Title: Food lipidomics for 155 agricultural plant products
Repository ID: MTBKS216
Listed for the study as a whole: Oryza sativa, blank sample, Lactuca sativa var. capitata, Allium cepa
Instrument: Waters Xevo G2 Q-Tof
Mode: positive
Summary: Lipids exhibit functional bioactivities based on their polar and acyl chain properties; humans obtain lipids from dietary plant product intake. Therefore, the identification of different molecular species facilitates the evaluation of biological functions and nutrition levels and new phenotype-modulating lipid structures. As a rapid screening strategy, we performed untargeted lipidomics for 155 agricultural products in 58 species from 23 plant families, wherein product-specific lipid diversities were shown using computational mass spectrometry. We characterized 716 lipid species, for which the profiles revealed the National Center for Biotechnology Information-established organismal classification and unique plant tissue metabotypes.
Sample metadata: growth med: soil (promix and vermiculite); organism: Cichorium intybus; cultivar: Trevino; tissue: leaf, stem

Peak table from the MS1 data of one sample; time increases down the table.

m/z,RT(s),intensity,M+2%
392.2912,520,3.2e2,-
713.4957,521,8.2e2,-
943.8512,521,6.3e2,-
706.6268,521,4.6e2,-
129.1024,521,4.4e2,-
928.7934,521,3.9e2,-
756.5618,521,3.2e2,-
682.6439,521,1.2e3,-
716.5211,521,5.0e2,-
780.5563,521,5.0e2,-
111.0926,521,5.0e2,-
171.1522,521,4.9e2,-
970.8315,521,4.2e2,-
863.8023,521,3.9e2,-
1020.9549,521,3.8e2,-
188.9607,521,9.5e2,-
893.5257,521,6.4e2,-
994.8761,521,6.3e2,-
782.5579,521,4.5e2,-
1021.8772,522,7.9e2,-
829.7183,522,5.2e2,-
832.7208,522,4.9e2,-
800.6237,522,3.8e2,-
183.1556,522,3.4e2,-
575.5177,522,3.2e2,-
170.1301,522,8.7e2,-
715.5170,522,5.7e2,-
872.6409,522,3.9e2,-
862.7865,522,9.9e2,-
873.5792,522,5.3e2,-
171.1357,522,4.1e2,-
688.4871,522,8.7e2,-
682.6352,522,5.4e2,-
1021.9610,522,5.1e2,-
392.2879,522,4.3e2,-
706.6573,523,4.3e2,-
799.6227,523,4.1e2,-
712.4859,523,1.1e3,-
716.5126,523,7.7e2,-
784.5462,523,6.2e2,-
872.5482,523,5.0e2,-
1103.9623,523,4.8e2,-
593.6181,523,3.8e2,-
712.5047,523,6.5e2,-
429.3694,523,4.2e2,-
710.4773,523,5.3e2,-
929.8155,523,4.7e2,-
863.8026,523,4.2e2,-
338.3457,523,3.5e2,-
901.8208,524,7.1e2,-
691.6267,524,6.3e2,-
691.5246,524,5.1e2,-
706.6376,524,7.7e2,-
862.7688,524,7.2e2,-
695.4674,524,6.4e2,-
171.1492,524,4.3e2,-
964.8070,524,3.4e2,-
207.1615,524,3.2e2,-
1020.8655,524,1.3e3,-
149.9325,524,8.8e2,-
1022.8850,525,6.4e2,-
713.4817,525,5.5e2,-
610.6543,525,6.9e2,-
874.7806,525,4.6e2,-
573.4828,525,3.8e2,-
782.5750,525,3.4e2,-
1021.8679,525,1.1e3,-
169.1349,525,8.0e2,-
673.4669,525,7.0e2,-
716.5242,525,6.4e2,-
1277.3477,525,3.5e2,-
190.9599,526,7.5e2,-
865.8026,526,4.0e2,-
241.2044,526,3.5e2,-
689.5023,526,3.2e2,-
279.1615,526,4.1e2,-
429.3758,526,3.7e2,-
712.4890,526,1.6e3,-
537.4429,526,8.0e2,-
964.7966,526,5.8e2,-
894.5331,526,4.7e2,-
778.7374,526,4.3e2,-
784.5750,526,3.8e2,-
611.6453,526,3.8e2,-
717.5200,526,3.5e2,-
410.3952,526,7.0e2,-
688.4995,526,6.9e2,-
1279.3195,526,3.8e2,-
872.5731,527,1.2e3,-
889.7966,527,5.9e2,-
825.7774,527,8.2e2,-
893.5509,527,5.4e2,-
839.5855,527,4.9e2,-
706.6472,527,3.8e2,-
964.8121,527,7.5e2,-
697.4687,527,6.9e2,-
715.5016,527,5.9e2,-
928.8344,527,5.4e2,-
995.8468,527,4.5e2,-
1277.3565,527,4.4e2,-
171.1534,527,3.4e2,-
536.4515,527,6.8e2,-
679.6122,527,4.1e2,-
824.7482,528,1.1e3,-
778.7398,528,4.9e2,-
966.8308,528,4.7e2,-
692.5157,528,4.4e2,-
841.5795,528,4.3e2,-
888.7931,528,4.0e2,-
392.2921,528,3.8e2,-
1279.3496,528,3.4e2,-
188.9590,528,9.0e2,-
719.4698,528,7.4e2,-
147.9244,528,3.7e2,-
691.6295,528,3.3e2,-
892.5298,528,7.9e2,-
129.1042,528,3.6e2,-
830.6916,528,3.5e2,-
714.5024,529,1.4e3,-
689.4999,529,3.2e2,-
891.8071,529,7.1e2,-
713.4903,529,6.3e2,-
965.8164,529,5.9e2,-
477.4446,529,5.6e2,-
1020.8528,529,4.9e2,-
752.7192,529,1.1e3,-
111.0946,529,7.0e2,-
673.4644,529,6.1e2,-
118.0878,529,3.6e2,-
826.7731,529,3.2e2,-
391.2833,529,1.4e3,-
697.4919,530,4.5e2,-
784.5744,530,4.2e2,-
846.7147,530,4.6e2,-
766.6450,530,4.2e2,-
167.0387,530,3.7e2,-
678.6202,530,1.3e3,-
964.8120,530,4.5e2,-
383.3663,530,7.7e2,-
792.7468,530,6.4e2,-
715.5005,530,5.9e2,-
139.1231,530,4.3e2,-
719.4582,530,3.7e2,-
1004.8577,530,3.2e2,-
678.6074,531,1.4e3,-
927.8195,531,8.9e2,-
1065.9119,531,5.2e2,-
713.6860,531,4.9e2,-
760.5752,531,3.7e2,-
691.6134,531,7.8e2,-
1063.9075,531,5.6e2,-
872.6496,531,5.1e2,-
758.5556,531,4.8e2,-
784.5391,531,4.0e2,-
718.6383,531,3.6e2,-
169.1355,531,5.5e2,-
752.7364,531,3.8e2,-
717.4366,531,3.3e2,-
853.7783,531,7.3e2,-
1005.8462,531,5.1e2,-
688.5052,532,6.6e2,-
691.5126,532,5.9e2,-
710.4737,532,4.6e2,-
895.5530,532,3.5e2,-
716.5086,532,7.3e2,-
1064.9309,532,6.2e2,-
749.6193,532,1.0e3,-
678.6139,532,9.0e2,-
1024.9101,532,8.7e2,-
114.0924,532,3.3e2,-
917.8235,532,7.7e2,-
918.8611,532,6.5e2,-
919.8456,532,6.4e2,-
149.9291,532,6.4e2,-
545.5185,532,6.3e2,-
712.6690,532,5.4e2,-
917.8388,533,9.9e2,-
837.7260,533,4.3e2,-
171.1481,533,3.6e2,-
1218.3955,533,3.1e2,-
879.8041,533,4.8e2,-
682.6423,533,4.0e2,-
617.6139,533,3.9e2,-
125.1085,533,3.4e2,-
893.5536,534,5.8e2,-
537.4355,534,8.5e2,-
575.5017,534,7.2e2,-
918.8402,534,7.0e2,-
836.7364,534,6.7e2,-
608.6210,534,5.6e2,-
111.0914,534,5.6e2,-
1467.0042,534,4.8e2,-
839.7929,534,4.5e2,-
828.6674,534,3.4e2,-
712.4834,534,1.1e3,-
881.7882,534,4.3e2,-
608.6362,534,4.0e2,-
791.7530,534,1.5e3,-
706.6452,534,9.6e2,-
391.2743,534,7.8e2,-
410.3805,535,1.4e3,-
878.8010,535,1.3e3,-
1023.9083,535,6.3e2,-
706.6568,535,5.6e2,-
827.6763,535,4.1e2,-
783.5828,535,3.7e2,-
907.7831,535,3.6e2,-
688.4906,535,7.7e2,-
713.5022,535,5.3e2,-
759.5593,535,3.3e2,-
944.8585,536,7.1e2,-
167.0328,536,6.3e2,-
129.1015,536,5.5e2,-
879.8209,536,4.1e2,-
697.4835,536,5.8e2,-
673.4832,536,4.7e2,-
391.2870,536,1.3e3,-
188.9599,536,1.1e3,-
537.4423,536,6.8e2,-
1022.9063,536,3.7e2,-
838.8071,536,1.1e3,-
170.1296,537,1.1e3,-
429.3739,537,4.0e2,-
784.5359,537,3.5e2,-
873.5813,537,3.5e2,-
943.8493,537,9.0e2,-
838.7859,537,6.2e2,-
839.7639,537,4.8e2,-
688.5028,537,3.8e2,-
423.3984,537,3.6e2,-
889.5472,537,5.2e2,-
733.6537,537,5.1e2,-
676.6139,537,3.8e2,-
904.8254,537,1.5e3,-
190.9596,537,7.8e2,-
831.7151,537,6.4e2,-
169.1382,537,5.3e2,-
716.5024,537,4.4e2,-
338.3402,537,4.2e2,-
734.6899,538,5.9e2,-
945.8665,538,4.0e2,-
895.5474,538,3.9e2,-
139.1128,538,3.6e2,-
674.6951,538,3.1e2,-
904.8396,538,1.1e3,-
893.5504,538,8.1e2,-
890.0420,538,5.8e2,-
719.4694,538,3.2e2,-
828.7148,538,4.0e2,-
944.8959,538,3.1e2,-
691.4902,538,3.9e2,-
717.4518,538,3.7e2,-
712.4872,539,1.3e3,-
710.4710,539,7.3e2,-
784.5699,539,6.0e2,-
697.5823,539,4.7e2,-
1227.8660,539,3.2e2,-
723.4850,539,3.2e2,-
396.3746,539,3.1e2,-
706.6582,539,1.2e3,-
675.6066,539,9.2e2,-
783.4985,539,7.4e2,-
841.7761,539,5.6e2,-
840.7700,539,5.4e2,-
831.8083,539,5.2e2,-
904.8180,539,1.2e3,-
734.6750,539,9.4e2,-
864.8060,539,5.0e2,-
830.6854,540,1.2e3,-
690.7109,540,8.4e2,-
758.5733,540,7.5e2,-
833.7980,540,4.7e2,-
894.5427,540,4.6e2,-
1452.0045,540,4.4e2,-
839.7913,540,4.0e2,-
694.6403,540,1.5e3,-
395.3676,540,1.0e3,-
818.7812,540,6.2e2,-
547.5245,540,6.0e2,-
783.5269,540,4.7e2,-
710.4801,540,3.6e2,-
756.5483,540,3.4e2,-
688.4922,540,8.6e2,-
716.5220,540,8.1e2,-
562.5370,540,5.7e2,-
537.4455,540,5.7e2,-
952.8286,540,6.6e2,-
871.6056,540,6.0e2,-
879.5978,540,5.1e2,-
151.1219,540,4.4e2,-
795.7124,540,3.3e2,-
838.7890,541,9.5e2,-
840.7620,541,3.6e2,-
880.6232,541,3.6e2,-
241.2061,541,3.3e2,-
147.9319,541,1.1e3,-
733.6577,541,6.1e2,-
199.1687,541,6.1e2,-
576.5085,541,5.4e2,-
169.1327,541,4.9e2,-
734.6611,541,5.7e2,-
735.6684,541,5.0e2,-
114.0928,541,4.0e2,-
205.1983,541,3.1e2,-
831.7701,542,1.6e3,-
832.7954,542,1.1e3,-
682.6487,542,5.0e2,-
463.4301,542,4.2e2,-
928.8325,542,1.1e3,-
1452.0180,542,7.8e2,-
758.5664,542,6.4e2,-
695.4606,542,6.2e2,-
673.6902,542,6.1e2,-
865.8168,542,4.4e2,-
697.5814,542,3.8e2,-
1368.2678,542,3.2e2,-
190.9549,542,5.5e2,-
890.5582,542,4.6e2,-
872.5825,542,1.0e3,-
893.5309,542,5.5e2,-
720.6541,542,3.4e2,-
463.4376,542,3.3e2,-
169.1361,543,9.1e2,-
190.9579,543,7.0e2,-
792.7568,543,4.3e2,-
784.5732,543,3.4e2,-
690.5221,543,1.1e3,-
207.1622,543,3.7e2,-
902.8097,543,1.0e3,-
149.9316,543,8.9e2,-
395.3696,543,8.6e2,-
1023.8711,543,6.0e2,-
707.6558,543,4.8e2,-
829.6871,543,4.1e2,-
622.6701,543,3.3e2,-
881.6205,544,4.8e2,-
713.4951,544,7.5e2,-
710.4639,544,5.3e2,-
720.6732,544,3.9e2,-
149.0271,544,4.6e2,-
718.5394,544,3.4e2,-
1064.9330,544,3.4e2,-
536.4329,545,8.7e2,-
1023.8982,545,6.0e2,-
167.0334,545,4.4e2,-
1308.8945,545,5.3e2,-
832.7981,545,4.0e2,-
872.5777,545,1.1e3,-
1452.0371,545,3.8e2,-
790.7456,545,8.6e2,-
111.0919,545,7.6e2,-
1307.8741,545,5.8e2,-
894.5390,545,4.9e2,-
828.6535,545,3.6e2,-
147.9318,546,7.9e2,-
395.3692,546,6.6e2,-
693.4473,546,3.3e2,-
118.0866,546,4.2e2,-
872.6429,546,6.3e2,-
780.5471,546,4.2e2,-
1479.1097,546,3.6e2,-
688.4989,546,7.7e2,-
1048.9904,546,5.9e2,-
128.1090,546,3.4e2,-
928.8348,547,1.2e3,-
547.5206,547,6.2e2,-
129.1023,547,3.9e2,-
151.1231,547,3.3e2,-
715.5091,547,8.7e2,-
930.8471,547,4.7e2,-
1478.1059,547,3.2e2,-
1307.9029,547,6.3e2,-
993.8243,547,4.1e2,-
671.4592,548,7.2e2,-
1049.9940,548,4.1e2,-
410.3734,548,3.3e2,-
1307.8528,548,3.7e2,-
199.1670,548,3.3e2,-
188.9613,548,6.2e2,-
713.4852,548,6.1e2,-
717.4355,548,4.2e2,-
1479.0888,548,3.4e2,-
429.3672,548,6.7e2,-
719.4581,548,4.6e2,-
183.1500,548,3.9e2,-
707.6612,549,4.4e2,-
994.8423,549,4.1e2,-
706.6575,549,3.9e2,-
191.1804,549,3.8e2,-
969.8652,549,3.3e2,-
716.5142,549,7.5e2,-
129.1052,549,4.3e2,-
929.8457,549,6.4e2,-
893.5444,549,5.7e2,-
207.1581,549,4.3e2,-
217.2041,549,3.6e2,-
171.1483,549,3.5e2,-
833.7205,549,3.3e2,-
829.7877,549,1.2e3,-
870.7941,549,1.2e3,-
